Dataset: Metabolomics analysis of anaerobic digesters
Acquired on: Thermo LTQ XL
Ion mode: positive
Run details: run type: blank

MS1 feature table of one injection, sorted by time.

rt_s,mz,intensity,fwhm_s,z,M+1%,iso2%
1248,98.975,9.2e3,27,-,-,-
1248,164.131,7.6e3,12,-,-,-
1248,286.254,5.3e3,13,-,-,-
1250,165.109,3.5e5,12,-,-,-
1250,166.106,2.0e5,6,-,-,-
1250,164.079,2.1e4,24,-,-,-
1251,256.964,1.7e4,39,-,-,-
1251,306.263,8.0e3,17,-,-,-
1252,286.107,2.3e4,5,-,-,-
1252,523.302,1.1e4,28,-,-,-
1253,502.373,1.2e4,94,-,-,-
1253,463.302,7.2e3,12,-,-,-
1253,172.152,5.8e3,7,-,-,-
1253,158.153,5.7e3,5,-,-,-
1254,81.044,7.7e3,7,-,-,-
1254,274.274,7.0e3,7,-,-,-
1255,325.072,1.9e4,9,-,-,-
1255,167.110,1.5e4,9,-,-,-
1255,138.938,6.9e3,12,-,-,-
1256,95.024,5.1e3,4,-,-,-
1257,287.116,1.7e5,264,-,-,-
1257,131.162,1.2e4,19,-,-,-
1257,199.001,1.1e4,26,-,-,-
1257,419.277,1.0e4,23,-,-,-
1257,117.113,8.8e3,22,-,-,-
1257,183.975,6.5e3,12,-,-,-
1258,222.151,4.9e3,8,-,-,-
1259,325.072,2.0e4,5,-,-,-
1259,399.999,6.4e3,6,-,-,-
1260,356.352,5.7e3,8,-,-,-
1261,140.001,1.6e5,12,1,3,-
1261,59.062,1.0e4,9,-,-,-
1262,60.063,2.2e4,29,-,-,-
1262,406.202,9.9e3,32,-,-,-
1262,61.047,7.3e3,8,-,-,-
1262,114.893,6.5e3,18,-,-,-
1262,195.122,6.1e3,7,-,-,-
1263,286.120,2.8e4,26,-,-,-
1263,268.103,2.3e4,16,-,-,-
1263,114.091,1.4e4,11,-,-,-
1263,286.098,8.6e3,9,-,-,-
1263,286.128,8.1e3,6,-,-,-
1263,109.076,5.5e3,34,-,-,-
1264,165.109,3.6e5,7,1,6,-
1264,164.093,1.2e4,21,-,-,-
1264,164.125,1.1e4,5,-,-,-
1264,241.529,6.0e3,15,-,-,-
1264,88.075,8.1e4,12,-,-,-
1264,325.072,2.0e4,16,-,-,-
1264,207.159,1.1e4,47,-,-,-
1264,449.216,9.1e3,25,-,-,-
1264,166.116,8.8e3,23,-,-,-
1265,56.049,9.2e3,9,-,-,-
1266,146.094,2.6e4,14,-,-,-
1266,83.060,8.7e3,22,-,-,-
1266,546.400,7.8e3,5,-,-,-
1266,107.055,6.2e3,7,-,-,-
1267,193.143,5.4e3,13,-,-,-
1268,112.895,1.9e4,14,-,-,-
1268,269.100,7.6e3,17,-,-,-
1268,372.347,7.5e3,26,-,-,-
1269,199.180,8.4e3,36,-,-,-
1269,370.331,7.6e3,16,-,-,-
1270,181.028,2.1e5,68,-,-,-
1270,124.094,1.9e4,41,-,-,-
1270,268.103,1.8e4,25,-,-,-
1270,158.154,7.4e3,10,-,-,-
1270,354.941,5.5e3,9,-,-,-
1271,124.086,1.1e4,24,-,-,-
1271,289.113,1.1e4,39,-,-,-
1271,158.985,1.0e4,14,-,-,-
1271,117.113,8.7e3,4,-,-,-
1274,288.117,1.9e4,22,-,-,-
1275,325.072,2.1e4,8,-,-,-
1276,155.154,9.5e3,16,-,-,-
1276,180.950,8.3e3,10,-,-,-
1277,326.065,1.8e4,22,-,-,-
1277,59.062,1.1e4,10,-,-,-
1278,112.895,1.9e4,20,-,-,-
1279,140.001,1.5e5,63,-,-,-
1279,242.087,2.2e4,4,-,-,-
1279,164.139,1.2e4,8,-,-,-
1279,164.124,1.2e4,9,-,-,-
1279,166.116,1.0e4,11,-,-,-
1279,274.274,8.9e3,10,-,-,-
1279,356.352,5.0e3,14,-,-,-
1280,286.122,2.3e4,12,-,-,-
1280,286.106,1.9e4,20,-,-,-
1280,199.001,8.9e3,23,-,-,-
1280,182.947,7.8e3,26,-,-,-
1281,165.107,2.4e4,59,-,-,-
1281,150.094,1.8e4,57,-,-,-
1281,243.287,8.5e3,29,-,-,-
1282,146.099,1.4e4,28,-,-,-
1282,131.162,1.2e4,24,-,-,-
1282,449.216,9.4e3,22,-,-,-
1282,218.996,7.8e3,10,-,-,-
1282,194.117,6.7e3,7,-,-,-
1282,56.049,6.6e3,14,-,-,-
1282,83.060,5.6e3,7,-,-,-
1282,118.086,3.6e4,19,-,-,-
1282,411.321,8.3e3,14,-,-,-
1282,305.087,8.1e3,22,-,-,-
1283,74.096,1.1e5,5,-,-,-
1283,105.042,6.0e3,14,-,-,-
1284,64.015,9.7e4,86,-,-,-
1284,164.087,8.7e3,16,-,-,-
1285,164.103,3.9e4,15,-,-,-
1285,164.123,9.3e3,8,-,-,-
1285,224.128,7.1e3,9,-,-,-
1285,330.336,6.6e3,20,-,-,-
1286,325.073,2.0e4,8,-,-,-
1286,200.026,8.4e3,9,-,-,-
1286,163.132,6.3e3,9,-,-,-
1287,180.950,6.8e3,9,-,-,-
1288,208.990,2.2e4,56,-,-,-
1288,286.107,2.0e4,14,-,-,-
1288,326.068,1.9e4,37,-,-,-
1288,523.302,1.3e4,18,-,-,-
1288,241.049,8.5e3,13,-,-,-
1288,247.210,5.2e3,7,-,-,-
1289,172.152,5.8e3,7,-,-,-
1290,114.091,1.3e4,4,-,-,-
1290,222.152,9.6e3,16,-,-,-
1290,270.094,6.4e3,21,-,-,-
1291,77.071,1.5e4,19,-,-,-
1291,164.079,2.2e4,15,-,-,-
1291,164.127,7.7e3,7,-,-,-
1291,164.089,6.1e3,4,-,-,-
1291,195.122,5.3e3,6,-,-,-
1292,370.331,9.2e3,14,-,-,-
1293,193.143,7.1e3,28,-,-,-
1293,372.346,6.5e3,8,-,-,-
1293,141.005,5.8e3,14,-,-,-
1294,81.044,9.3e3,37,-,-,-
1294,181.979,8.8e3,6,-,-,-
1295,81.987,2.6e4,34,-,-,-
1295,146.094,2.1e4,15,-,-,-
1295,199.180,9.7e3,13,-,-,-
1295,241.049,8.1e3,9,-,-,-
1296,80.993,8.8e3,24,-,-,-
1297,288.117,1.4e4,16,-,-,-
1298,268.096,2.3e4,10,-,-,-
1298,204.141,1.8e4,31,-,-,-
1299,325.073,1.8e4,16,-,-,-
1299,411.321,8.3e3,14,-,-,-
1299,114.893,7.2e3,11,-,-,-
1300,171.149,5.3e4,178,-,-,-
1300,180.950,7.1e3,26,-,-,-
1302,164.124,1.2e4,31,-,-,-
1302,260.044,9.3e3,33,-,-,-
1302,218.996,6.5e3,9,-,-,-
1303,178.125,2.7e4,91,-,-,-
1303,83.060,8.3e3,24,-,-,-
1303,138.938,6.5e3,8,-,-,-
1304,222.151,6.8e3,11,-,-,-
1305,180.978,7.8e3,40,-,-,-
1306,164.079,1.7e4,9,-,-,-
1306,164.140,1.3e4,6,-,-,-
1306,117.113,1.3e4,38,-,-,-
1306,69.044,5.1e3,16,-,-,-
1307,164.106,8.2e4,17,-,-,-
1307,305.087,1.0e4,9,-,-,-
1307,463.302,6.9e3,11,-,-,-
1308,98.975,1.0e4,31,-,-,-
1309,164.107,9.5e4,13,-,-,-
1310,144.981,3.9e4,57,-,-,-
1310,112.895,1.8e4,30,-,-,-
1310,268.098,1.7e4,11,-,-,-
1310,165.115,1.5e4,23,-,-,-
1310,104.107,8.8e3,9,-,-,-
1310,269.100,8.5e3,21,-,-,-
1310,482.404,6.5e3,9,-,-,-
1310,109.076,6.2e3,14,-,-,-
1311,158.996,2.4e4,25,-,-,-
1312,289.113,1.0e4,23,-,-,-
1312,286.254,5.5e3,24,-,-,-
1313,124.095,1.3e4,8,-,-,-
1313,289.109,8.5e3,6,-,-,-
1313,419.276,8.1e3,33,-,-,-
1313,158.153,6.6e3,9,-,-,-
1313,147.097,6.2e3,10,-,-,-
1314,370.331,8.0e3,14,-,-,-
1314,194.539,7.4e3,96,-,-,-
1314,182.947,6.3e3,10,-,-,-
1315,124.086,1.4e4,47,-,-,-
1316,163.968,5.4e4,73,-,-,-
1317,241.049,8.1e3,20,-,-,-
1318,164.099,1.7e4,45,-,-,-
1318,212.086,1.6e4,44,-,-,-
1318,194.117,8.8e3,30,-,-,-
1318,195.122,6.5e3,17,-,-,-
1318,158.985,6.2e3,9,-,-,-
1319,104.107,1.3e4,20,-,-,-
1319,114.892,9.9e3,13,-,-,-
1319,243.287,9.2e3,14,-,-,-
1319,459.352,5.9e3,5,-,-,-
1319,166.114,2.4e4,30,-,-,-
1319,222.151,7.3e3,14,-,-,-
1319,285.973,6.1e3,9,-,-,-
